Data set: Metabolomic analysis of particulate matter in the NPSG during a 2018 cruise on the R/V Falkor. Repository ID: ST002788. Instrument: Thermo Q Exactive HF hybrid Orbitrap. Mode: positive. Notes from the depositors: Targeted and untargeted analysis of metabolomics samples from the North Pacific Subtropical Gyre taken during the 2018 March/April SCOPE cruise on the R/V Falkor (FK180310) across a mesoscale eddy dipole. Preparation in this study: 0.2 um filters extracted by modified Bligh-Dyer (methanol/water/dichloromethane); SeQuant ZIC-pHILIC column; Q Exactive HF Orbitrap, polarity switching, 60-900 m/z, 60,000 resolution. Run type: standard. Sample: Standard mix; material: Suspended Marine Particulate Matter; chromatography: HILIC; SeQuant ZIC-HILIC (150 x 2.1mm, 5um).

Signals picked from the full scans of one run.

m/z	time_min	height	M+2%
350.181	11.59	3.8e4	-
173.117	11.59	3.6e4	-
105.066	11.59	3.5e4	-
112.062	11.59	3.3e4	-
228.123	11.61	4.2e4	-
243.207	11.61	3.9e4	-
203.092	11.62	3.6e4	-
108.081	11.62	3.2e4	-
117.102	11.64	4.6e4	-
123.111	11.64	4.5e4	-
83.086	11.64	3.5e4	-
183.032	11.65	4.1e4	-
365.093	11.65	3.8e4	-
177.091	11.67	4.2e4	-
162.984	11.67	3.6e4	-
352.197	11.68	4.6e4	-
147.117	11.68	4.5e4	-
269.175	11.68	4.3e4	-
163.060	11.68	4.0e4	-
97.029	11.68	3.8e4	-
315.999	11.68	3.5e4	-
408.223	11.68	3.2e4	-
167.143	11.68	3.2e4	-
266.160	11.68	3.0e4	-
179.143	11.70	5.0e4	-
167.071	11.70	4.5e4	-
143.107	11.70	4.3e4	-
165.128	11.70	3.6e4	-
313.044	11.70	3.1e4	-
258.134	11.71	4.6e4	-
290.196	11.71	4.4e4	-
104.908	11.71	4.2e4	-
143.003	11.71	3.3e4	-
647.883	11.71	3.2e4	-
187.144	11.73	3.3e4	-
438.998	11.74	4.1e4	-
249.185	11.74	3.7e4	-
207.062	11.74	3.5e4	-
294.191	11.74	3.3e4	-
496.917	11.74	3.2e4	-
85.065	11.76	3.8e4	-
199.169	11.76	3.6e4	-
396.037	11.77	3.2e4	-
127.075	11.79	1.2e5	-
193.002	11.79	5.3e4	-
137.060	11.79	4.7e4	-
127.112	11.79	4.4e4	-
228.123	11.79	4.4e4	-
343.123	11.80	1.0e5	-
233.981	11.80	6.4e4	-
328.978	11.80	4.8e4	-
311.185	11.80	3.6e4	-
245.139	11.80	3.5e4	-
542.940	11.80	3.4e4	-
183.036	11.82	4.4e4	-
228.232	11.82	3.9e4	-
227.271	11.82	3.5e4	-
157.980	11.84	1.0e5	-
167.143	11.84	3.6e4	-
153.127	11.84	3.5e4	-
232.191	11.84	3.4e4	-
134.999	11.85	5.0e4	-
136.076	11.85	4.0e4	-
112.084	11.85	3.7e4	-
140.107	11.87	3.9e4	-
123.394	11.87	3.7e4	-
222.149	11.87	3.7e4	-
122.689	11.87	3.7e4	-
269.063	11.87	3.1e4	-
561.082	11.88	4.7e4	-
294.191	11.88	3.1e4	-
171.960	11.90	4.8e4	-
332.207	11.90	4.8e4	-
231.123	11.90	4.1e4	-
185.154	11.90	3.6e4	-
332.170	11.90	3.5e4	-
350.181	11.90	3.4e4	-
203.092	11.90	3.2e4	-
306.155	11.90	2.9e4	-
90.526	11.91	6.2e4	-
163.033	11.91	5.1e4	-
156.991	11.91	3.3e4	-
119.036	11.93	4.7e4	-
582.048	11.93	4.5e4	-
101.108	11.93	4.1e4	-
220.118	11.93	3.9e4	-
154.123	11.93	3.7e4	-
292.139	11.93	3.5e4	-
149.082	11.93	3.4e4	-
157.028	11.94	7.1e4	-
251.128	11.94	3.4e4	-
228.069	11.94	3.0e4	-
122.547	11.96	6.4e4	-
86.072	11.96	5.3e4	-
536.966	11.96	4.8e4	-
146.129	11.96	4.7e4	-
99.532	11.96	4.4e4	-
364.197	11.96	3.8e4	-
187.144	11.96	3.3e4	-
136.087	11.96	3.1e4	-
152.107	11.97	4.6e4	-
299.149	11.97	3.7e4	-
96.081	11.97	3.7e4	-
83.050	11.97	3.4e4	-
409.007	11.99	4.3e4	-
130.967	11.99	3.1e4	-
284.010	12.00	5.1e4	-
206.047	12.00	4.8e4	-
172.133	12.00	4.2e4	-
337.004	12.00	3.6e4	-
328.000	12.02	1.0e5	-
321.027	12.02	9.7e4	-
202.038	12.02	8.8e4	-
390.996	12.02	5.4e4	-
338.004	12.02	5.1e4	-
228.123	12.02	4.3e4	-
207.138	12.02	3.7e4	-
143.107	12.02	3.2e4	-
122.969	12.03	8.5e4	-
281.012	12.03	7.2e4	-
241.067	12.03	6.8e4	-
384.026	12.03	6.6e4	-
275.007	12.03	4.6e4	-
346.223	12.03	4.2e4	-
115.095	12.03	3.9e4	-
207.073	12.03	3.7e4	-
149.133	12.03	3.1e4	-
179.067	12.05	1.2e5	-
123.112	12.05	7.4e4	-
323.026	12.05	6.7e4	-
236.017	12.05	5.6e4	-
272.970	12.05	4.9e4	-
447.022	12.05	4.2e4	-
341.196	12.05	3.6e4	-
436.254	12.05	3.6e4	-
129.066	12.05	3.3e4	-
399.026	12.06	7.3e4	-
207.043	12.06	6.9e4	-
262.002	12.06	6.3e4	-
167.071	12.06	5.4e4	-
266.160	12.06	3.8e4	-
163.133	12.06	3.7e4	-
73.065	12.06	3.7e4	-
352.197	12.06	3.6e4	-
140.011	12.06	3.6e4	-
154.035	12.08	7.2e4	-
100.087	12.08	5.7e4	-
202.180	12.08	4.9e4	-
153.127	12.08	3.2e4	-
162.985	12.08	3.0e4	-
127.075	12.09	1.2e5	-
136.025	12.09	5.8e4	-
179.143	12.09	3.7e4	-
100.040	12.09	3.3e4	-
185.154	12.09	3.2e4	-
182.045	12.09	3.2e4	-
274.034	12.11	9.3e4	-
233.008	12.11	8.5e4	-
306.155	12.11	4.7e4	-
280.001	12.12	4.6e4	-
142.123	12.12	3.3e4	-
245.139	12.14	3.6e4	-
204.087	12.15	1.1e5	-
625.115	12.15	1.1e5	-
302.160	12.15	3.9e4	-
113.096	12.17	3.5e4	-
142.086	12.17	3.3e4	-
210.113	12.17	3.0e4	-
98.069	12.18	4.1e4	-
128.107	12.18	2.8e4	-
609.092	12.21	9.9e4	-
138.055	12.21	8.5e4	-
186.076	12.21	6.8e4	-
99.532	12.21	4.5e4	-
366.212	12.21	4.4e4	-
229.107	12.21	4.3e4	-
353.981	12.21	3.6e4	-
140.082	12.24	5.8e4	-
85.077	12.24	4.5e4	-
98.978	12.24	4.3e4	-
115.123	12.24	4.0e4	-
302.196	12.24	3.7e4	-
266.160	12.24	3.6e4	-
225.149	12.24	3.6e4	-
228.123	12.26	3.7e4	-
97.040	12.26	3.3e4	-
83.050	12.26	3.0e4	-
275.028	12.26	2.7e4	-
213.160	12.27	4.0e4	-
153.077	12.27	3.7e4	-
408.223	12.27	3.6e4	-
149.082	12.27	3.3e4	-
316.000	12.29	4.3e4	-
183.032	12.29	3.9e4	-
234.001	12.30	5.4e4	-
134.999	12.30	5.1e4	-
180.102	12.30	5.0e4	-
163.033	12.30	4.9e4	-
171.959	12.30	4.7e4	-
438.998	12.30	4.1e4	-
203.007	12.30	3.5e4	-
193.002	12.30	2.9e4	-
142.086	12.30	2.8e4	-
106.038	12.32	4.2e4	-
329.964	12.32	4.0e4	-
394.007	12.32	3.4e4	-
171.005	12.32	3.3e4	-
60.064	12.33	1.1e5	-
439.995	12.36	3.3e4	-
172.116	12.36	3.0e4	-
95.050	12.38	7.3e4	-
162.985	12.38	4.4e4	-
290.269	12.38	4.3e4	-
129.066	12.38	3.7e4	-
382.244	12.38	3.1e4	-
80.980	12.38	3.0e4	-
240.998	12.39	9.6e4	-
147.117	12.39	3.7e4	-
163.098	12.39	2.7e4	-
232.984	12.41	7.7e4	-
195.088	12.41	4.2e4	-
311.185	12.41	3.6e4	-
269.175	12.41	3.5e4	-
135.102	12.41	3.1e4	-
97.040	12.41	3.1e4	-
411.989	12.43	7.3e4	-
228.232	12.43	4.5e4	-
115.095	12.43	4.1e4	-
185.154	12.43	4.0e4	-
137.060	12.43	4.0e4	-
340.348	12.43	2.6e4	-
242.139	12.43	2.6e4	-
153.074	12.44	3.1e4	-
306.155	12.44	3.1e4	-
496.918	12.46	3.9e4	-
202.108	12.46	3.3e4	-
542.940	12.46	3.3e4	-
137.984	12.46	3.0e4	-
242.020	12.47	7.7e4	-
127.112	12.47	4.4e4	-
239.164	12.47	4.4e4	-
207.073	12.47	4.0e4	-
341.196	12.47	3.5e4	-
179.143	12.47	3.5e4	-
413.987	12.49	3.3e4	-
294.191	12.49	3.0e4	-
85.077	12.50	4.0e4	-
244.191	12.50	3.7e4	-
192.954	12.50	3.7e4	-
253.180	12.50	3.4e4	-
302.160	12.50	3.4e4	-
267.977	12.50	3.3e4	-
210.113	12.50	3.0e4	-
127.075	12.52	1.2e5	-
197.995	12.52	5.7e4	-
168.102	12.52	4.2e4	-
149.133	12.52	4.1e4	-
177.091	12.52	3.8e4	-
280.176	12.52	3.6e4	-
85.065	12.52	3.1e4	-
273.133	12.52	3.0e4	-
107.050	12.52	2.9e4	-
502.915	12.53	4.8e4	-
157.122	12.53	3.6e4	-
206.102	12.56	1.0e5	-
222.149	12.58	3.0e4	-
80.980	12.58	3.0e4	-
310.150	12.59	8.1e4	-
189.076	12.59	6.6e4	-
108.081	12.59	3.5e4	-
117.102	12.59	3.2e4	-
162.985	12.59	2.9e4	-
173.993	12.61	1.0e5	-
397.972	12.61	6.0e4	-
142.048	12.61	4.8e4	-
130.098	12.61	4.1e4	-
152.047	12.61	4.1e4	-
320.170	12.61	3.4e4	-
338.181	12.61	3.4e4	-
140.067	12.61	2.9e4	-
308.990	12.62	6.1e4	-
234.185	12.62	5.0e4	-
96.056	12.62	4.4e4	-
258.134	12.62	3.9e4	-
346.222	12.62	3.1e4	-
191.957	12.62	3.1e4	-
112.087	12.64	4.0e4	-
183.036	12.64	3.8e4	-
151.097	12.64	3.4e4	-
142.086	12.64	3.3e4	-
172.153	12.64	3.1e4	-
164.107	12.65	6.6e4	-
212.074	12.65	5.2e4	-
279.001	12.65	5.0e4	-
88.022	12.65	4.8e4	-
135.102	12.65	4.0e4	-
253.965	12.65	3.6e4	-
99.092	12.65	3.2e4	-
187.144	12.65	3.1e4	-
246.134	12.65	3.1e4	-
353.982	12.65	3.0e4	-
90.055	12.65	2.9e4	-
207.138	12.65	2.8e4	-
122.969	12.67	7.3e4	-
101.108	12.67	3.9e4	-
354.978	12.67	3.6e4	-
115.095	12.67	3.5e4	-
500.949	12.67	3.4e4	-
83.050	12.67	3.3e4	-
95.049	12.68	7.6e4	-
151.123	12.68	3.9e4	-
83.039	12.68	3.6e4	-
261.134	12.68	3.4e4	-
222.170	12.68	3.2e4	-
439.994	12.68	3.0e4	-
286.071	12.70	1.0e5	-
169.134	12.70	5.0e4	-
163.133	12.70	3.8e4	-
227.271	12.70	3.5e4	-
225.148	12.70	3.4e4	-
408.223	12.70	3.1e4	-
97.029	12.71	6.9e4	-
97.040	12.71	4.3e4	-
217.006	12.71	4.1e4	-
199.169	12.71	3.8e4	-
302.196	12.71	3.8e4	-
292.139	12.71	3.0e4	-
119.126	12.71	2.8e4	-
99.041	12.73	5.5e4	-
352.160	12.74	1.2e5	-
370.098	12.74	3.9e4	-
137.984	12.74	3.1e4	-
119.036	12.74	2.8e4	-
278.064	12.76	6.1e4	-
122.689	12.76	4.6e4	-
329.964	12.76	4.6e4	-
245.138	12.76	3.3e4	-
117.103	12.76	3.3e4	-
137.060	12.77	3.7e4	-
196.097	12.77	3.0e4	-
243.016	12.79	4.5e4	-
228.069	12.79	4.2e4	-
341.196	12.79	3.1e4	-
368.155	12.80	7.3e4	-
98.069	12.80	4.0e4	-
142.123	12.80	3.6e4	-
100.040	12.80	2.8e4	-
324.033	12.82	6.5e4	-
195.974	12.82	5.0e4	-
195.088	12.82	3.8e4	-
183.138	12.83	5.4e4	-
147.117	12.83	4.5e4	-
183.032	12.83	4.1e4	-
352.197	12.83	3.8e4	-
192.954	12.83	3.5e4	-
231.123	12.83	3.0e4	-
135.066	12.83	2.9e4	-
167.143	12.83	2.9e4	-
207.102	12.83	2.8e4	-
261.037	12.85	6.1e4	-
178.123	12.85	4.2e4	-
130.098	12.85	3.5e4	-
280.176	12.85	3.5e4	-
222.149	12.85	3.1e4	-
103.051	12.86	4.6e4	-
228.123	12.86	4.4e4	-
499.952	12.86	4.0e4	-
85.077	12.86	4.0e4	-
290.123	12.86	4.0e4	-
272.970	12.86	3.6e4	-
114.103	12.86	2.6e4	-
149.133	12.88	3.6e4	-
102.055	12.88	3.5e4	-
202.107	12.88	3.0e4	-
398.968	12.91	4.5e4	-
542.940	12.91	4.2e4	-
127.098	12.91	3.9e4	-
299.149	12.91	3.6e4	-
145.934	12.91	3.4e4	-
253.180	12.91	3.3e4	-
294.191	12.91	2.9e4	-
130.933	12.93	5.6e4	-
99.532	12.93	4.9e4	-
98.978	12.93	4.8e4	-
85.065	12.93	4.5e4	-
273.133	12.93	3.4e4	-
175.112	12.93	2.8e4	-
306.155	12.93	2.8e4	-
239.164	12.94	4.0e4	-
165.127	12.94	3.6e4	-
364.196	12.94	3.5e4	-
269.175	12.94	3.5e4	-
225.148	12.94	3.3e4	-
212.212	12.94	3.3e4	-
171.138	12.94	2.8e4	-
140.082	12.96	5.8e4	-
165.064	12.96	4.4e4	-
73.065	12.96	3.6e4	-
253.965	12.96	3.3e4	-
456.959	12.96	2.9e4	-
